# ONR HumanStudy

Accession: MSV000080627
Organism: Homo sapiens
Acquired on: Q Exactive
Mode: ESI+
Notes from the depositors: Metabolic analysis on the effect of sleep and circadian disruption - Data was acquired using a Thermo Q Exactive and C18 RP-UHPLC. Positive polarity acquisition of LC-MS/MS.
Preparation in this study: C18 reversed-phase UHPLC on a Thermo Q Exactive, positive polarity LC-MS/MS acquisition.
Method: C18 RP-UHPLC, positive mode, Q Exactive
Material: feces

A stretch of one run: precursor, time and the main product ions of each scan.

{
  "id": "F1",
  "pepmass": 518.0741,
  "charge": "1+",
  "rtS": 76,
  "Mz": [123.044, 139.039, 186.969, 194.974, 204.979, 210.969, 212.985, 228.979, 252.979, 264.978, 265.984, 266.994, 301.986, 314.993, 325.000, 326.004, 326.995, 343.997, 345.004, 346.007, 362.008, 363.015],
  "abundance": [15, 11, 12, 11, 22, 30, 12, 16, 41, 45, 18, 26, 10, 12, 58, 10, 12, 86, 100, 20, 10, 30]
}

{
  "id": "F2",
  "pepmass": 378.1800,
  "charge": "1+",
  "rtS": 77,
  "Mz": [85.028, 101.060, 121.065, 127.040, 181.050, 181.086, 182.089, 199.097, 200.100],
  "abundance": [5, 3, 6, 5, 21, 100, 14, 57, 8]
}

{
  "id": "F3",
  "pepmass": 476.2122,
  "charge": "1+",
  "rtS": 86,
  "Mz": [70.066, 85.029, 95.050, 111.045, 123.011, 123.046, 123.080, 139.040, 147.045, 151.041, 165.056, 183.067, 193.052, 199.112, 200.118, 215.109, 217.123, 261.112, 262.119, 279.091, 279.127, 354.962],
  "abundance": [4, 7, 17, 8, 4, 18, 37, 7, 4, 6, 9, 4, 24, 94, 18, 13, 55, 100, 20, 21, 20, 4]
}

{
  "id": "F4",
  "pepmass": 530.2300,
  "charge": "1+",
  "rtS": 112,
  "Mz": [160.078, 167.070, 181.050, 193.088, 205.086, 211.115, 239.106, 240.110, 251.125, 253.105, 253.144, 255.101, 283.095, 284.099, 301.072, 303.122, 315.122, 316.125, 333.133, 334.137, 351.144, 352.148],
  "abundance": [10, 11, 28, 8, 12, 9, 49, 11, 23, 19, 9, 20, 99, 22, 16, 24, 100, 19, 60, 17, 86, 18]
}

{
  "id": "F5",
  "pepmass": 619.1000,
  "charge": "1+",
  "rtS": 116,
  "Mz": [123.045, 139.041, 181.051, 214.124, 277.050, 279.052, 295.061, 296.066, 297.064, 301.074, 339.145, 339.183, 340.147, 341.012, 341.159, 341.199, 342.018, 342.165, 343.017, 359.023, 360.032, 361.028],
  "abundance": [4, 5, 5, 22, 43, 13, 60, 6, 17, 6, 8, 5, 5, 70, 41, 39, 5, 5, 20, 100, 16, 44]
}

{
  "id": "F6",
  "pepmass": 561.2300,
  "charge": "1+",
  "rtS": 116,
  "Mz": [265.140, 283.087, 283.119, 283.155, 284.123, 284.154, 301.072, 365.122],
  "abundance": [11, 4, 31, 100, 3, 16, 6, 5]
}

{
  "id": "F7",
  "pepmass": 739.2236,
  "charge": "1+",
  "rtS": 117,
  "Mz": [123.044, 139.041, 151.039, 155.035, 181.052, 205.047, 261.043, 264.062, 301.073, 303.049, 304.055, 315.052, 431.140, 455.098, 456.108, 461.142, 462.144],
  "abundance": [16, 11, 15, 3, 4, 13, 3, 3, 31, 28, 3, 6, 7, 17, 4, 100, 24]
}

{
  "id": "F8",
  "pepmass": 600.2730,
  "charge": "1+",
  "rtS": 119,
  "Mz": [102.091, 151.039, 187.075, 249.112, 250.115, 303.085, 304.089],
  "abundance": [3, 6, 3, 100, 18, 22, 4]
}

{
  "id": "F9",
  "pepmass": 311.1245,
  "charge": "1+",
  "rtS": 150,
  "Mz": [69.034, 97.028, 99.044, 107.049, 107.085, 109.065, 125.060, 125.096, 127.112, 132.958, 137.060, 151.039, 163.075, 174.969, 181.049, 188.070, 209.117, 225.070, 225.091, 226.094, 251.106, 267.101],
  "abundance": [4, 4, 5, 12, 4, 4, 4, 13, 4, 4, 19, 26, 5, 10, 4, 16, 5, 5, 100, 21, 4, 10]
}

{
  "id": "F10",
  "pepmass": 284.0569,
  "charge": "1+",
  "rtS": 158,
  "Mz": [71.049, 71.086, 93.070, 97.065, 99.044, 99.080, 107.085, 123.080, 125.060, 165.091, 183.102, 187.005, 207.101, 209.117, 225.020, 243.031, 251.127, 261.041, 262.044, 269.137, 279.051],
  "abundance": [4, 3, 3, 5, 14, 4, 3, 4, 6, 4, 8, 7, 4, 6, 7, 9, 3, 100, 16, 4, 4]
}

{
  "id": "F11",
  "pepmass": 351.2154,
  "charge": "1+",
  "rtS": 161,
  "Mz": [59.050, 95.085, 99.044, 107.049, 109.065, 123.080, 125.061, 125.096, 135.080, 149.098, 153.091, 167.070, 167.107, 183.102, 195.102, 209.120, 293.178, 310.088, 319.093, 333.211, 335.189, 351.220],
  "abundance": [9, 5, 13, 6, 7, 8, 6, 7, 6, 5, 6, 9, 6, 8, 6, 6, 6, 7, 6, 8, 7, 100]
}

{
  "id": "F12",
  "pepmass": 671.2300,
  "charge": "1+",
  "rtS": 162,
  "Mz": [85.029, 107.049, 127.040, 127.076, 133.066, 137.060, 145.086, 151.041, 167.072, 181.050, 205.047, 206.052, 232.073, 429.159, 671.239],
  "abundance": [4, 29, 3, 3, 8, 25, 24, 8, 4, 27, 100, 7, 9, 8, 3]
}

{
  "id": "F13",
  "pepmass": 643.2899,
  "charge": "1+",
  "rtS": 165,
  "Mz": [211.075, 212.079, 225.091, 237.090, 251.106, 253.085, 254.089, 269.116, 275.106, 279.137, 293.116, 297.147, 311.126, 312.130],
  "abundance": [100, 15, 7, 4, 7, 23, 4, 7, 5, 10, 8, 3, 42, 9]
}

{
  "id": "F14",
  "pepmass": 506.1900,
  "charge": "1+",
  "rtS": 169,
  "Mz": [71.049, 113.060, 127.075, 131.070, 137.060, 145.086, 146.089, 165.091, 181.049, 191.094, 447.346],
  "abundance": [11, 4, 17, 8, 4, 100, 8, 12, 41, 5, 3]
}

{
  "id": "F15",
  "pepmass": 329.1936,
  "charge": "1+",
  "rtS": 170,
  "Mz": [81.070, 93.070, 95.049, 95.085, 99.044, 107.085, 109.065, 109.101, 111.080, 123.080, 125.060, 125.096, 127.112, 149.096, 167.107, 181.050, 183.104, 211.076, 277.184, 293.173, 295.158, 295.194],
  "abundance": [60, 49, 62, 56, 100, 70, 61, 67, 58, 57, 78, 94, 56, 57, 82, 85, 53, 93, 65, 57, 55, 58]
}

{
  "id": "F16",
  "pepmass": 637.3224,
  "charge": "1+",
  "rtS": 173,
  "Mz": [183.065, 271.144, 343.165, 344.172, 345.176, 469.258, 512.238, 637.322],
  "abundance": [4, 4, 34, 100, 21, 7, 3, 14]
}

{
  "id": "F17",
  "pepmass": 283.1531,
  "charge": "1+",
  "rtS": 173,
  "Mz": [71.049, 93.070, 95.049, 95.085, 99.044, 101.060, 107.086, 109.065, 137.096, 145.103, 163.112, 171.119, 173.096, 191.107, 205.122, 223.133, 231.137, 247.132, 249.152, 265.143, 266.146, 283.151],
  "abundance": [9, 9, 11, 12, 45, 23, 11, 11, 13, 12, 11, 13, 11, 18, 25, 44, 25, 32, 15, 54, 11, 100]
}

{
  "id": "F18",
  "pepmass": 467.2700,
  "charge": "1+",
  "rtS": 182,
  "Mz": [81.070, 85.028, 87.044, 89.060, 95.049, 99.044, 103.039, 107.086, 109.065, 123.080, 125.096, 127.039, 133.087, 137.060, 145.049, 165.090, 251.125, 309.168, 351.177, 409.219, 449.258, 467.265],
  "abundance": [6, 7, 6, 12, 6, 11, 7, 7, 7, 7, 7, 12, 7, 9, 7, 7, 8, 6, 15, 8, 7, 100]
}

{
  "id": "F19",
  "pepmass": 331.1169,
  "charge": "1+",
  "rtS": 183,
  "Mz": [93.070, 95.049, 95.085, 99.044, 107.086, 109.065, 123.082, 125.060, 125.096, 127.112, 137.060, 149.062, 151.075, 161.060, 167.070, 221.060, 225.091, 253.086, 254.089, 285.111, 313.106, 331.121],
  "abundance": [18, 19, 19, 30, 16, 30, 16, 17, 23, 16, 84, 17, 39, 58, 32, 27, 53, 100, 26, 42, 29, 52]
}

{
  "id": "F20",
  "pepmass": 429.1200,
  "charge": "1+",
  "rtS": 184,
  "Mz": [59.050, 93.070, 95.049, 95.086, 99.044, 107.085, 109.065, 111.082, 123.080, 125.096, 127.075, 127.112, 143.107, 149.096, 151.075, 153.091, 155.106, 165.091, 204.040, 209.118, 377.238, 429.119],
  "abundance": [31, 39, 45, 31, 66, 42, 52, 32, 42, 57, 56, 34, 35, 30, 31, 36, 32, 35, 31, 54, 42, 100]
}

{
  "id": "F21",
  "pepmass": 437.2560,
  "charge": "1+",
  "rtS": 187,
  "Mz": [59.049, 81.070, 89.060, 93.070, 95.050, 95.086, 97.065, 99.044, 107.085, 109.065, 123.042, 123.080, 125.060, 125.096, 139.076, 151.076, 153.092, 163.113, 167.071, 217.145, 245.137, 437.254],
  "abundance": [6, 7, 7, 6, 6, 9, 6, 9, 7, 10, 6, 7, 5, 12, 5, 5, 5, 5, 5, 6, 6, 100]
}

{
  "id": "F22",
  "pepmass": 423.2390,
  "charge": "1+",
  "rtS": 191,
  "Mz": [85.065, 89.060, 93.070, 95.049, 95.085, 97.065, 99.044, 107.086, 109.065, 111.081, 123.042, 123.080, 125.096, 127.075, 135.080, 137.060, 149.097, 153.091, 165.091, 167.070, 183.102, 423.240],
  "abundance": [11, 9, 9, 12, 11, 9, 17, 15, 17, 11, 15, 13, 13, 9, 11, 8, 8, 9, 10, 8, 8, 100]
}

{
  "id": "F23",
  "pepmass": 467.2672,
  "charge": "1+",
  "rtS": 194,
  "Mz": [85.065, 95.085, 99.044, 107.086, 109.065, 119.087, 123.043, 123.081, 125.096, 153.093, 165.090, 183.104, 195.100, 207.103, 211.097, 251.088, 251.125, 265.145, 309.172, 351.177, 409.221, 467.265],
  "abundance": [14, 12, 20, 11, 11, 9, 14, 10, 12, 9, 11, 8, 11, 9, 9, 22, 21, 9, 11, 20, 10, 100]
}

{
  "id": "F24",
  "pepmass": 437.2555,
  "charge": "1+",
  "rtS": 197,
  "Mz": [59.050, 81.071, 83.050, 85.066, 89.060, 93.070, 95.049, 95.085, 99.044, 107.086, 109.065, 109.102, 123.042, 123.080, 125.096, 135.080, 141.093, 153.091, 165.093, 325.073, 419.243, 437.253],
  "abundance": [5, 4, 4, 4, 4, 4, 5, 5, 5, 5, 6, 4, 5, 5, 6, 4, 3, 4, 4, 6, 5, 100]
}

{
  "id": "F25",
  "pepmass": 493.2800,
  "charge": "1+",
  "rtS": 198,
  "Mz": [59.050, 83.049, 89.060, 95.049, 95.085, 99.044, 107.050, 107.086, 109.065, 109.102, 123.080, 125.096, 133.086, 133.103, 135.081, 137.098, 149.098, 151.075, 167.072, 227.127, 447.355, 493.282],
  "abundance": [21, 15, 25, 19, 16, 23, 13, 18, 20, 14, 21, 31, 16, 14, 16, 14, 13, 17, 13, 24, 14, 100]
}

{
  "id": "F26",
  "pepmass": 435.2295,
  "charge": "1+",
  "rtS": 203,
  "Mz": [59.050, 81.070, 85.065, 93.070, 95.049, 95.085, 97.065, 99.044, 107.085, 109.065, 109.101, 111.080, 121.101, 123.081, 125.096, 141.091, 151.075, 167.070, 181.052, 213.112, 231.126, 319.151],
  "abundance": [84, 47, 54, 51, 43, 67, 50, 82, 44, 59, 42, 59, 42, 94, 80, 48, 47, 81, 70, 100, 68, 68]
}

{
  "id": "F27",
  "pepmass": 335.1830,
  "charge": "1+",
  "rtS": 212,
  "Mz": [59.050, 81.070, 85.066, 93.070, 95.049, 95.085, 97.066, 99.044, 107.085, 109.065, 111.081, 121.101, 123.082, 125.096, 133.102, 135.082, 149.096, 151.077, 153.093, 209.120, 319.194, 335.187],
  "abundance": [7, 8, 6, 9, 7, 10, 6, 11, 12, 9, 6, 7, 10, 14, 8, 6, 9, 6, 6, 6, 7, 100]
}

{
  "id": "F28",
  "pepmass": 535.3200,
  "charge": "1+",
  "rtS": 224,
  "Mz": [59.050, 71.049, 81.070, 83.049, 93.071, 95.050, 95.086, 97.065, 99.044, 107.086, 109.065, 109.101, 121.103, 123.080, 125.096, 133.103, 137.060, 149.098, 153.093, 165.093, 167.072, 245.142],
  "abundance": [100, 56, 63, 54, 62, 56, 60, 52, 64, 76, 66, 59, 44, 59, 95, 45, 79, 52, 44, 46, 51, 46]
}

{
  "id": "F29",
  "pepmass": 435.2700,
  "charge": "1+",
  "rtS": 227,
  "Mz": [59.050, 81.070, 85.065, 93.070, 95.086, 97.065, 99.044, 107.086, 109.065, 109.101, 121.101, 123.080, 125.096, 133.101, 149.096, 153.091, 193.123, 235.095, 291.192, 293.136, 319.151, 417.263],
  "abundance": [52, 74, 55, 77, 56, 50, 98, 69, 67, 55, 49, 56, 96, 47, 49, 47, 49, 47, 72, 48, 48, 100]
}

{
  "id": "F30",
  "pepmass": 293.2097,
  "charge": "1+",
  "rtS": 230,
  "Mz": [67.055, 71.049, 71.086, 81.070, 93.070, 95.086, 99.044, 99.080, 107.086, 109.065, 109.101, 119.086, 121.101, 123.081, 125.096, 127.112, 133.101, 137.096, 147.117, 149.096, 151.112, 275.204],
  "abundance": [65, 56, 55, 96, 94, 100, 75, 59, 87, 57, 68, 67, 58, 74, 68, 59, 79, 78, 79, 87, 71, 58]
}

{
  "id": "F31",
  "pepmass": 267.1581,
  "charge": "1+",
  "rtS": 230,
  "Mz": [67.055, 73.029, 81.070, 85.066, 93.070, 95.085, 99.045, 99.081, 107.087, 109.065, 109.101, 111.082, 119.087, 121.103, 123.080, 125.096, 133.101, 191.107, 209.121, 226.954, 249.148, 267.156],
  "abundance": [28, 27, 53, 35, 45, 54, 42, 38, 47, 33, 29, 26, 27, 39, 33, 33, 28, 27, 59, 27, 42, 100]
}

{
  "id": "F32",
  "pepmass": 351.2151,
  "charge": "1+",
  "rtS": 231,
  "Mz": [81.070, 85.065, 93.071, 95.049, 95.086, 99.044, 99.081, 107.086, 109.065, 109.101, 111.080, 119.086, 121.101, 123.082, 125.096, 133.101, 135.081, 135.117, 137.096, 149.096, 209.118, 351.220],
  "abundance": [13, 11, 14, 10, 18, 23, 9, 16, 11, 9, 10, 10, 11, 14, 10, 8, 10, 9, 8, 9, 9, 100]
}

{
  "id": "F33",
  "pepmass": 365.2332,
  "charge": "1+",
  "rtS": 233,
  "Mz": [67.055, 81.070, 91.054, 93.070, 95.085, 97.101, 99.044, 105.070, 107.086, 109.065, 109.101, 119.086, 125.096, 131.087, 135.080, 145.101, 147.080, 159.117, 161.096, 273.184, 274.188, 365.237],
  "abundance": [36, 45, 36, 33, 35, 26, 40, 31, 36, 30, 27, 47, 40, 32, 25, 50, 48, 25, 29, 100, 25, 65]
}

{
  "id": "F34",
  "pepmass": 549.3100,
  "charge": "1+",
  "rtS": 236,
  "Mz": [59.050, 81.071, 83.050, 93.071, 95.049, 99.045, 104.107, 107.087, 109.066, 123.042, 123.082, 125.098, 135.082, 165.092, 184.073, 191.108, 207.102, 249.150, 251.129, 333.172, 335.188, 447.355],
  "abundance": [82, 62, 65, 61, 76, 74, 91, 73, 72, 81, 59, 99, 57, 90, 89, 52, 58, 57, 64, 57, 100, 55]
}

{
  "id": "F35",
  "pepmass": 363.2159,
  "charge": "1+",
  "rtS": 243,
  "Mz": [57.034, 67.055, 81.070, 93.070, 95.085, 97.101, 99.044, 99.080, 107.085, 109.065, 109.101, 119.087, 121.101, 125.096, 133.101, 135.081, 137.096, 149.096, 155.107, 167.070, 173.119, 363.220],
  "abundance": [29, 41, 38, 48, 44, 29, 34, 33, 46, 31, 40, 28, 35, 46, 31, 36, 28, 29, 29, 50, 28, 100]
}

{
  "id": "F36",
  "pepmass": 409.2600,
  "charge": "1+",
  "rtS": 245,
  "Mz": [71.050, 81.070, 83.049, 93.070, 95.086, 97.065, 99.044, 107.085, 109.065, 109.101, 119.086, 121.101, 123.080, 125.096, 127.075, 127.113, 135.080, 149.096, 153.091, 183.102, 257.044, 409.262],
  "abundance": [26, 29, 25, 32, 31, 22, 54, 42, 30, 26, 23, 28, 41, 53, 22, 29, 26, 25, 26, 23, 36, 100]
}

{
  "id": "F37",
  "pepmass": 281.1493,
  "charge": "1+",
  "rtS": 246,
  "Mz": [81.071, 93.071, 95.087, 99.045, 99.080, 107.085, 109.066, 123.081, 125.096, 183.080, 197.060, 198.063, 199.076, 206.154, 207.080, 211.075, 212.078, 213.092, 225.091, 226.094, 239.106, 281.151],
  "abundance": [4, 4, 5, 5, 3, 5, 3, 3, 3, 5, 25, 5, 15, 3, 3, 100, 21, 6, 32, 6, 12, 52]
}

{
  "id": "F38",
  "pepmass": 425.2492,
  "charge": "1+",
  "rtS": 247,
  "Mz": [59.050, 71.049, 81.070, 83.049, 85.066, 93.070, 95.050, 95.085, 99.044, 107.086, 109.065, 109.101, 111.081, 119.086, 123.081, 125.096, 133.101, 145.103, 153.091, 163.111, 209.115, 425.254],
  "abundance": [17, 20, 17, 17, 13, 17, 18, 20, 30, 23, 18, 15, 13, 12, 15, 24, 14, 13, 13, 19, 20, 100]
}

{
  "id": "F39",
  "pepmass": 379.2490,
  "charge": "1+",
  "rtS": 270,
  "Mz": [69.071, 81.070, 93.070, 95.085, 97.065, 99.044, 99.081, 107.086, 109.065, 109.101, 119.086, 121.101, 123.080, 125.096, 127.112, 133.103, 149.096, 149.135, 151.114, 209.117, 361.242, 379.254],
  "abundance": [41, 58, 64, 82, 48, 71, 44, 89, 55, 62, 46, 58, 54, 80, 48, 43, 49, 42, 41, 100, 42, 97]
}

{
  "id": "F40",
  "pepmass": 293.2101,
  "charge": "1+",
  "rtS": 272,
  "Mz": [67.055, 71.086, 79.054, 81.070, 83.086, 93.070, 95.049, 95.085, 99.080, 107.049, 107.085, 121.101, 133.101, 137.096, 149.096, 151.112, 159.117, 161.096, 163.112, 177.127, 199.076, 275.200],
  "abundance": [56, 88, 39, 67, 40, 59, 47, 74, 71, 47, 60, 50, 56, 41, 46, 82, 45, 73, 68, 80, 63, 100]
}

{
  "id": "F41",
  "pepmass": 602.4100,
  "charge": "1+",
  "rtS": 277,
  "Mz": [59.050, 89.060, 125.096, 133.086, 171.138, 172.141, 227.127],
  "abundance": [3, 15, 5, 10, 100, 12, 3]
}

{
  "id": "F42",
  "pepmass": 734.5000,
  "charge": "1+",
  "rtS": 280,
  "Mz": [57.071, 89.060, 95.086, 125.097, 133.086, 171.138, 172.144, 184.075, 227.131],
  "abundance": [3, 20, 4, 4, 11, 100, 10, 4, 4]
}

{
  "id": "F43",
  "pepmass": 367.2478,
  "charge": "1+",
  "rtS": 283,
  "Mz": [55.055, 67.054, 71.086, 79.054, 81.070, 93.070, 95.085, 97.101, 99.044, 99.080, 107.086, 109.101, 119.086, 121.101, 125.096, 133.101, 137.096, 151.112, 189.115, 275.205, 277.215, 293.210],
  "abundance": [29, 43, 51, 29, 63, 61, 65, 53, 32, 63, 62, 60, 29, 42, 83, 36, 32, 32, 47, 36, 29, 100]
}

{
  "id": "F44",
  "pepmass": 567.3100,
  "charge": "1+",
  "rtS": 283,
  "Mz": [81.071, 83.049, 85.066, 93.070, 95.050, 95.086, 97.066, 97.101, 99.044, 107.086, 109.065, 121.103, 123.043, 123.082, 125.096, 143.107, 149.098, 165.092, 181.087, 184.073, 227.131, 533.217],
  "abundance": [44, 46, 39, 47, 40, 83, 39, 46, 71, 81, 51, 40, 70, 42, 100, 47, 39, 38, 47, 86, 43, 87]
}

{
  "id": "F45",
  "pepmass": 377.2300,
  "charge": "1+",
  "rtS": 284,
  "Mz": [67.055, 71.049, 81.070, 85.066, 93.070, 95.085, 99.044, 99.082, 107.086, 109.065, 109.101, 111.081, 119.086, 121.101, 123.080, 125.096, 127.112, 133.103, 137.096, 145.103, 149.134, 155.107],
  "abundance": [45, 54, 100, 44, 73, 93, 96, 46, 82, 56, 97, 60, 57, 70, 53, 94, 59, 50, 57, 45, 49, 60]
}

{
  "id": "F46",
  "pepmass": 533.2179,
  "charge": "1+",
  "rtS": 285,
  "Mz": [55.055, 59.050, 81.070, 83.049, 93.070, 95.049, 95.085, 107.049, 107.086, 109.065, 109.101, 121.101, 125.096, 133.065, 137.060, 167.070, 191.070, 192.080, 227.128, 295.132, 447.355, 533.220],
  "abundance": [44, 66, 57, 44, 49, 42, 60, 66, 68, 55, 43, 42, 100, 66, 45, 89, 43, 42, 53, 68, 42, 65]
}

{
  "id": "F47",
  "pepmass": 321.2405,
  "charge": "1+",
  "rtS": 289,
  "Mz": [55.055, 67.054, 69.070, 71.086, 81.070, 93.070, 95.085, 97.101, 99.080, 105.070, 107.086, 109.065, 109.101, 119.085, 121.101, 125.096, 135.117, 165.127, 237.148, 259.168, 261.221, 303.230],
  "abundance": [21, 20, 20, 49, 34, 33, 37, 23, 34, 23, 29, 30, 21, 23, 20, 24, 19, 100, 21, 57, 57, 65]
}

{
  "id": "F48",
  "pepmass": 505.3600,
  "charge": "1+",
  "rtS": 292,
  "Mz": [59.050, 67.054, 71.049, 81.070, 85.065, 93.070, 95.085, 99.044, 107.085, 109.065, 109.101, 119.085, 121.101, 123.080, 125.096, 127.112, 133.101, 143.106, 147.117, 149.096, 155.106, 505.356],
  "abundance": [17, 15, 14, 25, 13, 25, 27, 15, 28, 18, 27, 15, 24, 14, 30, 19, 17, 17, 13, 15, 14, 100]
}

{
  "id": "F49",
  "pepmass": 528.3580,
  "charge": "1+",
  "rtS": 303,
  "Mz": [59.049, 71.049, 71.086, 81.070, 83.049, 89.060, 93.070, 95.049, 95.085, 97.101, 99.044, 107.086, 109.065, 109.101, 111.080, 123.080, 125.096, 127.112, 133.101, 151.112, 153.091, 183.102],
  "abundance": [48, 52, 44, 58, 49, 48, 69, 42, 76, 41, 93, 88, 47, 66, 49, 52, 100, 48, 45, 41, 42, 43]
}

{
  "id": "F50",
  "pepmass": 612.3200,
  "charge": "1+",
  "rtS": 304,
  "Mz": [59.050, 81.070, 83.049, 85.065, 89.060, 93.070, 95.049, 95.085, 99.044, 107.049, 107.086, 109.065, 109.101, 119.085, 121.101, 123.044, 123.080, 125.096, 187.112, 227.131, 447.347, 559.280],
  "abundance": [58, 62, 44, 41, 46, 59, 41, 65, 81, 63, 80, 53, 56, 47, 46, 47, 51, 100, 56, 58, 47, 50]
}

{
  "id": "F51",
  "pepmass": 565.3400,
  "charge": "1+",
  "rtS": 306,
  "Mz": [81.070, 83.086, 93.070, 95.049, 95.085, 97.101, 99.044, 99.080, 107.085, 109.065, 109.101, 111.082, 119.085, 121.101, 123.080, 125.096, 133.103, 135.082, 149.096, 151.111, 227.131, 321.203],
  "abundance": [76, 45, 70, 43, 85, 45, 55, 46, 91, 51, 66, 41, 46, 64, 54, 100, 56, 41, 41, 42, 42, 54]
}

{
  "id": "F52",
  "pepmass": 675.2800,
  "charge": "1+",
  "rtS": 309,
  "Mz": [55.055, 59.050, 71.049, 81.070, 83.049, 83.087, 85.065, 89.060, 93.071, 95.085, 97.101, 99.044, 99.080, 101.060, 107.086, 109.103, 121.101, 123.080, 125.096, 133.103, 189.115, 227.131],
  "abundance": [36, 72, 38, 62, 43, 39, 45, 53, 52, 65, 40, 49, 35, 47, 76, 63, 58, 41, 100, 40, 40, 65]
}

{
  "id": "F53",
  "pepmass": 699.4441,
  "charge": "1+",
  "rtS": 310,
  "Mz": [59.050, 81.070, 83.049, 89.060, 93.070, 95.049, 95.086, 97.101, 99.044, 107.085, 109.065, 109.101, 119.086, 123.081, 125.096, 135.081, 151.112, 153.091, 189.114, 227.127, 447.349, 699.445],
  "abundance": [18, 26, 15, 14, 22, 15, 26, 20, 19, 28, 14, 22, 17, 19, 28, 14, 14, 14, 14, 23, 15, 100]
}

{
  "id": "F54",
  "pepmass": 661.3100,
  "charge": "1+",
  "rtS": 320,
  "Mz": [57.070, 71.086, 81.070, 83.086, 85.065, 87.044, 89.060, 93.070, 95.085, 97.101, 107.086, 109.101, 111.081, 119.086, 121.101, 123.081, 125.096, 133.086, 133.101, 227.128, 320.138, 447.349],
  "abundance": [50, 49, 69, 45, 37, 39, 100, 57, 81, 43, 81, 72, 43, 41, 51, 41, 96, 69, 49, 47, 79, 39]
}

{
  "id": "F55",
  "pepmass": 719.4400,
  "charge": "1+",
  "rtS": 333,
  "Mz": [57.071, 69.071, 71.086, 81.070, 83.086, 87.045, 89.060, 93.070, 95.086, 97.101, 105.071, 107.086, 109.066, 109.101, 121.101, 123.082, 125.096, 133.086, 133.101, 147.119, 184.074, 227.128],
  "abundance": [42, 39, 52, 82, 47, 36, 100, 49, 76, 58, 40, 71, 42, 53, 48, 35, 92, 49, 49, 35, 68, 57]
}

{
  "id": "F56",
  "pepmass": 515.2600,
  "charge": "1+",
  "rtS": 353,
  "Mz": [57.071, 209.120, 233.114, 234.118, 249.067, 305.129, 306.137, 361.151, 361.192, 362.196, 417.255, 418.259, 473.318, 474.321, 515.266],
  "abundance": [5, 5, 65, 8, 12, 36, 4, 4, 100, 11, 48, 8, 38, 8, 10]
}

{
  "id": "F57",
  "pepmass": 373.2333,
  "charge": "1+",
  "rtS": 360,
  "Mz": [66.943, 70.988, 73.089, 90.976, 211.031, 239.207, 327.226, 328.236, 350.856],
  "abundance": [5, 4, 3, 98, 4, 4, 100, 28, 4]
}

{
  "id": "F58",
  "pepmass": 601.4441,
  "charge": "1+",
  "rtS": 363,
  "Mz": [111.082, 177.091, 317.172, 318.175, 319.155, 319.190, 333.171, 345.209, 381.329, 601.446],
  "abundance": [10, 4, 100, 23, 8, 5, 3, 17, 3, 38]
}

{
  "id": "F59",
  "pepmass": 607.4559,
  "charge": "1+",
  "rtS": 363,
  "Mz": [66.010, 81.070, 89.060, 90.977, 121.891, 133.087, 158.965, 323.188, 324.800, 394.238, 529.416, 607.452],
  "abundance": [5, 6, 9, 11, 6, 8, 8, 10, 6, 7, 9, 100]
}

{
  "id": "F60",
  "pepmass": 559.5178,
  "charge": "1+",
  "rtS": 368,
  "Mz": [69.071, 82.946, 133.087, 133.976, 136.103, 158.965, 173.912, 195.141, 249.112, 277.144, 559.516],
  "abundance": [4, 4, 4, 4, 4, 7, 4, 5, 7, 7, 100]
}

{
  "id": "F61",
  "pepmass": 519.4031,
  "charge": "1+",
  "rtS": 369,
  "Mz": [59.050, 80.948, 89.060, 90.977, 133.087, 235.130, 236.137, 315.194, 385.184, 519.405],
  "abundance": [3, 7, 14, 13, 6, 100, 13, 5, 4, 35]
}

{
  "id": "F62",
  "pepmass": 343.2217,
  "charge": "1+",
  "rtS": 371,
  "Mz": [80.948, 89.060, 90.977, 105.034, 107.968, 132.045, 133.088, 163.076, 175.889, 299.199, 327.205, 343.222],
  "abundance": [4, 32, 18, 7, 40, 5, 20, 9, 5, 21, 10, 100]
}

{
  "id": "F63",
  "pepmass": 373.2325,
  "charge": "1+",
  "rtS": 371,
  "Mz": [90.977, 142.952, 158.965, 170.966, 327.226, 328.235],
  "abundance": [96, 3, 6, 4, 100, 20]
}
